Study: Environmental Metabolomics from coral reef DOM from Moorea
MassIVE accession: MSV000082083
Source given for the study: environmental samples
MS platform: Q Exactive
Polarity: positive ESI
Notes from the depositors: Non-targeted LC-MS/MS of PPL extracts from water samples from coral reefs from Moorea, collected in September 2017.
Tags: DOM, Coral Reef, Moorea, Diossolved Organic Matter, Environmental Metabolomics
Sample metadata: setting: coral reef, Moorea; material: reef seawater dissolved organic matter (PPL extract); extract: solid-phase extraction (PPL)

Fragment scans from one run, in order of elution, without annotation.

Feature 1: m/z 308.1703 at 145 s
308.1701, 100
248.1496, 73
104.0707, 41
156.1022, 36
144.1022, 34
216.1234, 33
126.0915, 29
204.1233, 21
186.1128, 9
198.1127, 9
188.1284, 9
242.1392, 8
290.1606, 7
144.0658, 7

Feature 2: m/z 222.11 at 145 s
222.1130, 100
204.1024, 69
176.1073, 45
147.0679, 10
161.0840, 5
148.0763, 3
204.1395, 3
112.0473, 3
101.0600, 2
102.0631, 2
164.1439, 2
162.0912, 2
163.0759, 2

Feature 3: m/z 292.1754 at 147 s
274.1654, 100
128.0708, 39
232.1181, 16
208.1337, 12
188.0921, 10
242.1398, 5
256.1549, 4
95.0855, 4

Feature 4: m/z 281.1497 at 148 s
281.1506, 100
263.1393, 23
245.1294, 16
263.1049, 5
124.0759, 3
249.1244, 2
119.0856, 2
249.0897, 2
264.1246, 2
193.0977, 2
175.0756, 2
235.1092, 2
237.1243, 2
111.0441, 1

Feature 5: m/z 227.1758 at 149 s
227.1758, 100
209.1652, 27
100.1123, 19
96.0809, 15
114.0915, 12
79.0545, 3
113.1075, 3
121.0650, 2
209.1299, 2
167.0695, 2
163.0757, 2
124.0757, 2
97.0648, 2
107.0856, 2

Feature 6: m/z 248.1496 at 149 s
104.0708, 100
112.0758, 8
88.0758, 5

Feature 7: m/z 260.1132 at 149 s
200.0920, 100
260.1124, 96
242.1023, 11
156.0658, 9
218.1026, 9
182.0814, 6
126.0550, 4
152.0706, 4

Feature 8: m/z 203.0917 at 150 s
111.0442, 100
101.0599, 63
129.0548, 53
203.0921, 47
83.0494, 28
147.0654, 15
81.0701, 6
123.0806, 5
141.0912, 5
157.0866, 4
161.0712, 4
99.0806, 4
109.0649, 3

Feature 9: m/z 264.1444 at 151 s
104.0707, 100
264.1424, 16
86.0602, 10
111.0442, 8
246.1336, 5
122.0812, 4
115.0755, 4

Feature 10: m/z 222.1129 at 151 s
222.1131, 100
204.1023, 64
176.1073, 52
147.0680, 11
161.0839, 5
112.0476, 3
101.0598, 3
148.0766, 3
102.0632, 3
204.1393, 3
111.0440, 2
178.1233, 2
204.0655, 2
163.0759, 2

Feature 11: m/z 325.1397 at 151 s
325.1403, 100
307.1290, 43
279.1342, 15
289.1180, 12
308.1107, 9
293.1608, 9
293.1140, 9
140.0707, 8
262.1075, 7
261.1254, 7
275.1026, 7
218.1172, 5
290.1038, 5
307.1666, 5

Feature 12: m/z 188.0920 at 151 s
142.0865, 100
146.0813, 48
142.0501, 24
170.0814, 24
100.0395, 23
96.0445, 17
146.0607, 16
188.0915, 13
114.0552, 11
100.0758, 10
102.0915, 10
128.0708, 8
118.0653, 4
125.0963, 3

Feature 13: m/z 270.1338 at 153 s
149.0600, 100
121.0650, 81
270.1352, 75
210.1126, 38
178.0864, 22
150.0918, 14
104.0707, 13
166.0866, 12
252.1218, 12
106.0652, 8
210.1476, 7
252.1594, 6
91.0545, 5
234.1115, 5

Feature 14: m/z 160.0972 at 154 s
111.0443, 100
128.0708, 82
115.0756, 73
100.0759, 67
143.0705, 28
129.0548, 23
83.0494, 13
97.0650, 8
82.0654, 6

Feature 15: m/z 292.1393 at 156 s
128.0708, 100
232.1184, 47
188.0921, 29
292.1409, 27
274.1650, 12
274.1289, 10
200.0920, 7
172.0971, 6
100.0758, 4

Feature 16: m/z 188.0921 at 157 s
142.0866, 100
146.0814, 49
170.0815, 26
142.0502, 25
100.0395, 21
96.0446, 16
146.0609, 15
188.0915, 12
125.0963, 11
102.0915, 11
114.0552, 11
128.0708, 10
100.0759, 9
153.0914, 5

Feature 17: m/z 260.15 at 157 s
260.1499, 100
200.0921, 87
232.1184, 28
242.1389, 26
128.0708, 19
156.1022, 15
138.0916, 13
110.0967, 10
242.1025, 9
156.0656, 7
182.0811, 7
194.1179, 6
86.0603, 5
95.0857, 3

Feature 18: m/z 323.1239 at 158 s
323.1239, 100
305.1131, 37
291.0978, 23
287.1033, 22
305.1493, 20
273.0868, 13
277.1179, 11
255.0770, 9
263.1031, 9
187.0880, 7
291.1339, 5
306.0984, 5
219.1138, 4
87.0443, 4

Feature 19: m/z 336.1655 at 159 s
116.0708, 100
88.0759, 50
190.1078, 49
172.0972, 45
104.0708, 40
142.0866, 19
112.0759, 16
130.0865, 8
111.0443, 8
276.1453, 7
86.0603, 5
101.0599, 5
82.0654, 4
129.0548, 3

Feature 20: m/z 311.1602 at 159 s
311.1610, 100
179.1182, 28
293.1500, 26
249.1601, 20
293.1134, 17
275.1391, 16
138.0552, 12
294.0978, 6
294.1349, 5
156.0657, 5
265.1173, 4
124.0760, 4
248.1280, 4
275.1019, 3

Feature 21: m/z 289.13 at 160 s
289.1264, 100
229.1051, 15
227.1259, 13
271.1145, 1
171.0636, 1
271.1381, 1
95.0494, 1
109.0652, 1
99.0441, 1
93.0703, 1

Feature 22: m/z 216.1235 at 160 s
157.0863, 100
125.0600, 50
216.1231, 44
139.0755, 30
87.0807, 27
142.0866, 20
97.0650, 18
111.0805, 15
124.0757, 14
86.0602, 13
170.0819, 13
100.0758, 11
198.1133, 10
128.0708, 10

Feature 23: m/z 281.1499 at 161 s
281.1511, 100
263.1399, 25
147.0917, 7
245.1298, 6
263.1042, 5
264.1228, 4
165.1028, 4
249.1233, 4
195.1129, 3
235.1459, 3
218.1185, 3
231.1141, 2
124.0762, 2
176.1077, 2

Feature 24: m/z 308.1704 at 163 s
248.1497, 100
104.0708, 76
156.1024, 63
144.1022, 56
216.1236, 42
112.0759, 42
204.1234, 28
172.0972, 21
184.0972, 15
242.1392, 9
291.1340, 9
124.0759, 8
126.0916, 8
258.1346, 7

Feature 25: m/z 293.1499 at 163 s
293.1511, 100
275.1397, 20
275.1028, 5
247.1099, 5
261.1239, 5
233.0942, 4
247.1469, 4
136.0759, 3
173.0942, 3
110.0604, 3
182.0813, 2
113.0711, 2
231.1495, 2
233.1292, 2

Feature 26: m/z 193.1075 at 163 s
99.0442, 100
87.0443, 22
117.0548, 13
89.0599, 5
161.0814, 4

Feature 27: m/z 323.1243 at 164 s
323.1242, 100
291.0979, 37
305.1134, 34
287.1029, 30
273.0872, 18
305.1494, 10
255.0770, 9
187.0869, 6
277.1176, 6
87.0442, 6
88.0396, 5
111.0443, 4
259.1065, 3
261.1244, 3

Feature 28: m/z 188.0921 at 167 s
128.0707, 100
146.0814, 89
156.0657, 42
114.0551, 42
86.0602, 19
96.0445, 18
188.0921, 11
142.0865, 5
82.0290, 5
142.0501, 4
129.0547, 3

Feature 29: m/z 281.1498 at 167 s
281.1499, 100
147.0919, 20
263.1395, 17
165.1028, 3
249.1233, 3
263.1034, 3
264.1222, 3
245.1300, 2
235.1452, 2
131.0342, 2
218.1181, 2
235.1081, 1
246.1130, 1
87.0441, 1

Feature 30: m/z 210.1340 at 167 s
99.0443, 100
161.0812, 48
117.0548, 35
193.1075, 20
87.0443, 20
192.1021, 19
89.0599, 9
131.0705, 6
164.1072, 6
178.0867, 5
105.0548, 4
